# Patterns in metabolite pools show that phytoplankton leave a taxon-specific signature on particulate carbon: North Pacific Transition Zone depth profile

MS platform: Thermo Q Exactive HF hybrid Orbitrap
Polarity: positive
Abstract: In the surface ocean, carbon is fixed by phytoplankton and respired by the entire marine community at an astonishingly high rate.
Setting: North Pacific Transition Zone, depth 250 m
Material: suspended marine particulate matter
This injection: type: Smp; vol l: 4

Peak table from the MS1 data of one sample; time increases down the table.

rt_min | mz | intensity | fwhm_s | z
7.80 | 259.255 | 3.0e4 | 6 | -
7.81 | 256.059 | 4.9e4 | 172 | -
7.81 | 354.051 | 4.6e4 | 8 | -
7.83 | 130.061 | 4.5e4 | 38 | -
7.83 | 146.081 | 4.1e4 | 19 | -
7.84 | 149.071 | 4.0e4 | 35 | -
7.84 | 212.258 | 3.7e4 | 11 | -
7.84 | 122.060 | 3.6e4 | 56 | -
7.84 | 136.062 | 3.1e4 | 9 | -
7.84 | 193.144 | 2.9e4 | 6 | -
7.86 | 93.138 | 1.5e5 | 14 | -
7.86 | 92.132 | 4.7e4 | 14 | -
7.86 | 313.044 | 3.5e4 | 7 | -
7.87 | 295.117 | 9.0e4 | 47 | -
7.87 | 137.130 | 4.9e4 | 14 | -
7.87 | 456.150 | 4.4e4 | 15 | -
7.87 | 222.149 | 4.2e4 | 122 | -
7.87 | 141.033 | 4.1e4 | 8 | -
7.87 | 173.128 | 3.7e4 | 26 | -
7.87 | 153.139 | 3.3e4 | 14 | -
7.87 | 336.147 | 3.2e4 | 12 | -
7.89 | 127.062 | 1.3e5 | 138 | -
7.89 | 152.071 | 9.8e4 | 20 | -
7.89 | 73.077 | 7.7e4 | 15 | -
7.89 | 156.991 | 5.2e4 | 80 | -
7.89 | 190.050 | 4.8e4 | 128 | -
7.89 | 156.113 | 3.5e4 | 7 | -
7.89 | 128.107 | 3.4e4 | 25 | -
7.90 | 137.046 | 7.6e4 | 23 | -
7.90 | 153.074 | 6.2e4 | 10 | -
7.90 | 145.097 | 4.8e4 | 83 | -
7.90 | 156.102 | 4.3e4 | 37 | -
7.90 | 114.055 | 4.0e4 | 38 | -
7.90 | 211.108 | 3.7e4 | 20 | -
7.90 | 220.133 | 3.6e4 | 11 | -
7.92 | 243.593 | 7.5e4 | 37 | -
7.92 | 159.077 | 4.3e4 | 26 | -
7.93 | 117.103 | 3.9e4 | 17 | -
7.95 | 281.150 | 3.4e4 | 13 | -
7.96 | 188.128 | 5.9e4 | 43 | -
7.96 | 215.103 | 5.5e4 | 102 | -
7.96 | 446.865 | 3.8e4 | 13 | -
7.96 | 141.034 | 3.6e4 | 6 | -
7.96 | 108.056 | 3.4e4 | 6 | -
7.96 | 283.166 | 3.3e4 | 7 | -
7.96 | 228.134 | 2.6e4 | 8 | -
7.98 | 131.163 | 3.9e4 | 22 | -
7.98 | 121.076 | 2.7e4 | 7 | -
7.99 | 182.129 | 4.4e4 | 48 | -
7.99 | 113.035 | 3.9e4 | 24 | -
7.99 | 169.109 | 3.8e4 | 23 | -
7.99 | 115.095 | 3.3e4 | 15 | -
7.99 | 251.985 | 3.3e4 | 18 | -
7.99 | 112.062 | 3.0e4 | 24 | -
8.01 | 456.148 | 5.0e4 | 6 | -
8.01 | 205.097 | 4.2e4 | 20 | -
8.01 | 256.264 | 4.1e4 | 27 | -
8.01 | 288.290 | 3.7e4 | 90 | -
8.01 | 112.059 | 3.2e4 | 34 | -
8.01 | 218.129 | 2.9e4 | 11 | -
8.02 | 208.116 | 1.2e5 | 15 | -
8.02 | 186.113 | 4.9e4 | 17 | -
8.02 | 340.123 | 4.1e4 | 10 | -
8.04 | 191.089 | 8.6e4 | 11 | -
8.04 | 158.092 | 3.6e4 | 8 | -
8.05 | 329.125 | 1.0e5 | 79 | -
8.05 | 275.058 | 3.9e4 | 5 | -
8.05 | 313.044 | 3.7e4 | 16 | -
8.08 | 163.075 | 5.0e4 | 141 | -
8.08 | 210.076 | 3.7e4 | 21 | -
8.08 | 211.144 | 3.5e4 | 32 | -
8.10 | 166.050 | 6.5e4 | 74 | -
8.10 | 120.066 | 4.9e4 | 85 | -
8.10 | 656.754 | 4.1e4 | 4 | -
8.10 | 249.185 | 3.9e4 | 25 | -
8.10 | 161.096 | 3.7e4 | 10 | -
8.10 | 439.211 | 3.1e4 | 6 | -
8.10 | 167.068 | 3.0e4 | 5 | -
8.10 | 225.123 | 3.0e4 | 5 | -
8.10 | 259.255 | 2.8e4 | 15 | -
8.12 | 126.055 | 5.0e4 | 102 | -
8.12 | 214.119 | 3.6e4 | 24 | -
8.12 | 183.113 | 3.5e4 | 18 | -
8.12 | 166.071 | 3.2e4 | 6 | -
8.13 | 227.526 | 4.3e4 | 20 | -
8.13 | 198.149 | 3.7e4 | 14 | -
8.13 | 97.065 | 3.3e4 | 14 | -
8.13 | 333.081 | 3.3e4 | 8 | -
8.13 | 142.061 | 2.8e4 | 6 | -
8.15 | 176.128 | 9.2e4 | 16 | -
8.15 | 275.144 | 8.1e4 | 85 | -
8.15 | 615.261 | 4.2e4 | 24 | -
8.15 | 82.066 | 4.2e4 | 5 | -
8.15 | 204.113 | 3.1e4 | 8 | -
8.16 | 176.118 | 3.3e4 | 9 | -
8.16 | 136.062 | 2.8e4 | 4 | -
8.18 | 138.091 | 3.4e4 | 23 | -
8.19 | 244.093 | 6.3e4 | 17 | -
8.19 | 347.145 | 5.9e4 | 12 | -
8.19 | 95.086 | 3.8e4 | 26 | -
8.21 | 94.547 | 4.5e4 | 14 | -
8.21 | 122.097 | 4.0e4 | 75 | -
8.21 | 105.034 | 2.8e4 | 12 | -
8.21 | 169.072 | 2.8e4 | 5 | -
8.22 | 467.133 | 9.3e4 | 51 | -
8.22 | 174.113 | 8.1e4 | 29 | -
8.22 | 270.148 | 3.8e4 | 30 | -
8.22 | 396.169 | 3.6e4 | 10 | -
8.22 | 245.150 | 3.5e4 | 32 | -
8.22 | 208.109 | 3.2e4 | 5 | -
8.22 | 142.123 | 3.2e4 | 10 | -
8.22 | 212.323 | 2.7e4 | 26 | -
8.24 | 152.128 | 4.4e4 | 112 | -
8.24 | 181.127 | 3.8e4 | 17 | -
8.24 | 232.138 | 3.6e4 | 16 | -
8.24 | 164.093 | 3.1e4 | 8 | -
8.24 | 166.975 | 3.1e4 | 5 | -
8.25 | 73.077 | 8.0e4 | 13 | -
8.25 | 446.153 | 6.4e4 | 31 | -
8.25 | 276.054 | 4.0e4 | 4 | -
8.25 | 275.059 | 3.7e4 | 15 | -
8.25 | 194.093 | 3.6e4 | 72 | -
8.25 | 302.139 | 3.5e4 | 17 | -
8.25 | 184.108 | 3.5e4 | 33 | -
8.25 | 100.059 | 3.1e4 | 14 | -
8.25 | 108.056 | 2.9e4 | 13 | -
8.25 | 225.123 | 2.7e4 | 7 | -
8.27 | 211.300 | 6.2e4 | 90 | -
8.27 | 219.124 | 3.4e4 | 8 | -
8.28 | 192.138 | 3.3e4 | 7 | -
8.28 | 256.263 | 3.2e4 | 5 | -
8.30 | 82.066 | 4.1e4 | 142 | -
8.30 | 136.062 | 3.5e4 | 8 | -
8.30 | 357.098 | 3.2e4 | 25 | -
8.30 | 153.139 | 2.8e4 | 8 | -
8.31 | 158.081 | 1.1e5 | 38 | -
8.31 | 160.133 | 6.4e4 | 17 | -
8.31 | 456.148 | 5.5e4 | 20 | -
8.31 | 196.097 | 3.8e4 | 17 | -
8.31 | 411.989 | 3.7e4 | 13 | -
8.31 | 163.033 | 3.2e4 | 33 | -
8.33 | 166.083 | 6.0e4 | 32 | -
8.33 | 284.295 | 3.7e4 | 17 | -
8.33 | 166.109 | 3.1e4 | 6 | -
8.33 | 136.076 | 2.8e4 | 16 | -
8.34 | 185.092 | 1.1e5 | 16 | -
8.34 | 165.062 | 7.2e4 | 42 | -
8.34 | 340.029 | 5.7e4 | 34 | -
8.34 | 445.665 | 5.0e4 | 14 | -
8.36 | 198.112 | 1.1e5 | 18 | -
8.36 | 64.065 | 4.4e4 | 66 | -
8.37 | 236.910 | 3.1e4 | 16 | -
8.39 | 154.044 | 4.2e4 | 7 | -
8.39 | 212.258 | 3.7e4 | 15 | -
8.39 | 133.076 | 3.2e4 | 6 | -
8.39 | 156.113 | 2.6e4 | 7 | -
8.39 | 166.117 | 2.6e4 | 11 | -
8.40 | 277.088 | 7.8e4 | 53 | -
8.40 | 181.031 | 7.4e4 | 32 | -
8.40 | 158.027 | 2.9e4 | 7 | -
8.42 | 363.144 | 6.0e4 | 10 | -
8.42 | 485.133 | 4.7e4 | 29 | -
8.42 | 385.127 | 4.6e4 | 9 | -
8.42 | 199.181 | 4.4e4 | 71 | -
8.42 | 153.041 | 4.4e4 | 11 | -
8.42 | 313.044 | 4.0e4 | 17 | -
8.42 | 256.264 | 3.7e4 | 6 | -
8.42 | 167.118 | 3.4e4 | 66 | -
8.42 | 190.012 | 3.1e4 | 5 | -
8.42 | 211.867 | 2.8e4 | 15 | -
8.42 | 120.973 | 2.6e4 | 6 | -
8.43 | 213.110 | 1.4e5 | 9 | -
8.43 | 132.965 | 9.6e4 | 73 | -
8.43 | 596.214 | 4.8e4 | 9 | -
8.43 | 139.988 | 3.8e4 | 7 | -
8.43 | 261.160 | 3.0e4 | 31 | -
8.45 | 153.054 | 6.7e4 | 13 | -
8.45 | 128.954 | 5.9e4 | 57 | -
8.45 | 143.067 | 5.8e4 | 93 | -
8.45 | 140.021 | 3.1e4 | 9 | -
8.45 | 197.129 | 3.0e4 | 11 | -
8.46 | 135.030 | 4.3e4 | 11 | -
8.46 | 100.059 | 3.8e4 | 30 | -
8.46 | 154.086 | 3.8e4 | 38 | -
8.46 | 333.081 | 3.7e4 | 5 | -
8.46 | 177.077 | 3.6e4 | 37 | -
8.46 | 168.102 | 3.4e4 | 6 | -
8.46 | 111.075 | 2.8e4 | 11 | -
8.48 | 291.069 | 8.0e4 | 70 | -
8.48 | 122.007 | 6.9e4 | 56 | -
8.48 | 428.275 | 3.7e4 | 18 | -
8.48 | 150.092 | 2.5e4 | 8 | -
8.49 | 327.200 | 1.3e5 | 36 | -
8.49 | 148.039 | 5.1e4 | 94 | -
8.49 | 164.118 | 4.1e4 | 112 | -
8.49 | 339.920 | 3.7e4 | 37 | -
8.49 | 155.107 | 3.6e4 | 27 | -
8.49 | 128.107 | 3.4e4 | 18 | -
8.49 | 219.124 | 3.1e4 | 38 | -
8.49 | 193.002 | 2.8e4 | 16 | -
